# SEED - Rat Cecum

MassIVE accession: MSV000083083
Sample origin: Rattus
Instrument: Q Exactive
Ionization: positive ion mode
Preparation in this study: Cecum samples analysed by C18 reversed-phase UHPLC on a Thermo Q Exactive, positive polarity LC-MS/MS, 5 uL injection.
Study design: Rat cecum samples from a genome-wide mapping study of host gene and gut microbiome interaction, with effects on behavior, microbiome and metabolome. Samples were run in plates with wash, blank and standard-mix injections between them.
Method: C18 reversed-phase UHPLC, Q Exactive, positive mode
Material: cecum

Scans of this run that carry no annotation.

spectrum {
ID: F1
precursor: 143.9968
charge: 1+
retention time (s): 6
mz,Abund
84.960,100
97.008,7
102.948,6
102.970,17
120.024,29
120.981,6
121.966,9
122.019,32
}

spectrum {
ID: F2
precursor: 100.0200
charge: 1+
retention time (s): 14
mz,Abund
58.954,5
58.998,91
59.941,7
59.999,7
77.009,71
78.009,5
82.014,100
83.014,8
84.081,11
95.019,13
}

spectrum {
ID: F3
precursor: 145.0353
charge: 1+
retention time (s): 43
mz,Abund
84.960,19
97.008,8
103.054,27
121.966,21
122.019,100
}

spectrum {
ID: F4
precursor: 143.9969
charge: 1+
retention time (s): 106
mz,Abund
84.960,100
97.007,14
102.013,6
102.970,17
103.054,4
120.024,43
120.981,5
121.966,12
122.019,40
}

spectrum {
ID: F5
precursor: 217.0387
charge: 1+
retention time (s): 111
mz,Abund
63.415,5
83.256,5
94.329,5
157.026,29
199.028,60
217.039,100
}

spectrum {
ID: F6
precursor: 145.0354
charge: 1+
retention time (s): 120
mz,Abund
84.960,21
97.008,10
121.966,29
122.019,100
}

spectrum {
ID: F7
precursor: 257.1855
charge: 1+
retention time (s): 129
mz,Abund
90.058,3
130.123,3
140.068,19
223.027,3
257.186,100
}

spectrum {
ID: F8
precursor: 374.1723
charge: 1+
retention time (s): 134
mz,Abund
51.071,4
129.103,7
174.065,8
197.995,5
274.118,100
308.865,6
316.848,6
374.173,64
}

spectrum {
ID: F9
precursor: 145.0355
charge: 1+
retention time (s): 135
mz,Abund
62.930,6
84.960,13
97.008,7
103.956,4
121.966,31
122.019,100
}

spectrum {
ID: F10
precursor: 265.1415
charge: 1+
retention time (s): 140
mz,Abund
57.026,6
57.055,7
70.962,9
101.060,8
107.017,8
109.106,8
149.831,8
204.139,36
265.140,100
}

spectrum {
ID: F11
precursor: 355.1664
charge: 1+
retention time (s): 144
mz,Abund
70.066,8
255.113,26
279.815,6
335.383,6
355.165,100
}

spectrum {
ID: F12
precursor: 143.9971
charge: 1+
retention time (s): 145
mz,Abund
78.997,6
84.960,100
97.008,17
102.013,7
102.970,17
120.024,58
120.981,5
121.966,28
122.019,51
}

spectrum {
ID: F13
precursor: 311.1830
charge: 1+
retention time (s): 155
mz,Abund
84.081,5
86.096,6
98.924,5
194.118,7
230.967,5
293.171,11
311.185,100
}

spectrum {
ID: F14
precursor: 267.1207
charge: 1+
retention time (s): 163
mz,Abund
76.972,4
157.061,10
267.120,100
}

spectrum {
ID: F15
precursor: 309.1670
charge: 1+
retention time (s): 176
mz,Abund
308.223,18
309.130,19
309.169,100
309.222,5
}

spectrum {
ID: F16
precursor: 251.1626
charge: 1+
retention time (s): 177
mz,Abund
91.054,2
106.979,2
110.982,2
122.101,2
150.128,4
251.162,100
}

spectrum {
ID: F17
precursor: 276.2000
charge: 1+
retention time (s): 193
mz,Abund
95.862,5
125.122,5
128.148,4
176.144,23
276.196,100
}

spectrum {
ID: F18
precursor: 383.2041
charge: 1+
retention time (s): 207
mz,Abund
65.883,3
84.081,3
223.764,3
226.046,19
383.205,100
}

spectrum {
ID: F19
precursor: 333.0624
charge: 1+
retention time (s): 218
mz,Abund
177.051,1
333.063,100
}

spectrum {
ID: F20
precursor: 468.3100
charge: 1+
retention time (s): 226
mz,Abund
109.102,8
110.071,88
156.077,100
344.174,8
468.309,77
}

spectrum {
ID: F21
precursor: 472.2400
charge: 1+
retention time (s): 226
mz,Abund
86.096,5
180.102,100
303.170,33
347.162,27
}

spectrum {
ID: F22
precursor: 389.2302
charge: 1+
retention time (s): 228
mz,Abund
55.911,6
77.069,7
81.070,8
95.086,11
105.070,10
119.085,11
173.131,9
198.107,7
221.975,7
335.238,7
353.247,16
357.074,9
369.340,8
369.410,8
371.257,14
389.233,100
}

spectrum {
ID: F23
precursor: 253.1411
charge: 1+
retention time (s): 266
mz,Abund
60.076,8
62.926,8
93.100,8
98.104,7
233.086,9
253.142,100
}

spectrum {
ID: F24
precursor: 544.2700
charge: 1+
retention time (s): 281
mz,Abund
65.960,4
76.980,5
177.929,5
222.222,6
504.315,29
544.267,100
}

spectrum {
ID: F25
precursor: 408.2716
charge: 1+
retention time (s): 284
mz,Abund
81.070,8
95.086,11
119.086,9
133.101,7
135.116,7
147.118,7
187.149,12
238.292,6
246.141,7
343.959,7
390.263,12
408.273,100
}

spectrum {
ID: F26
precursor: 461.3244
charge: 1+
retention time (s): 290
mz,Abund
81.070,7
95.086,9
123.116,8
146.085,7
147.117,8
157.102,9
159.118,11
461.326,100
}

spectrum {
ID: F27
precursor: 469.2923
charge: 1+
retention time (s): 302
mz,Abund
101.874,5
159.118,5
173.132,5
239.759,5
327.700,5
429.261,19
469.292,100
}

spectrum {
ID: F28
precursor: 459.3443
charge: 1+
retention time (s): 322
mz,Abund
69.070,7
81.070,9
93.891,5
95.086,11
107.085,9
109.101,5
173.132,7
183.808,6
231.867,6
237.117,7
291.080,6
394.066,6
459.347,100
}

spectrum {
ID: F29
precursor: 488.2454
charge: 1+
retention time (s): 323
mz,Abund
50.059,6
80.033,6
109.101,10
120.966,100
194.112,8
206.019,72
374.138,7
411.197,38
429.206,50
438.470,8
447.207,11
}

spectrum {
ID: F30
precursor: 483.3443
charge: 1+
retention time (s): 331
mz,Abund
134.844,9
287.354,9
306.075,9
317.286,10
483.349,100
}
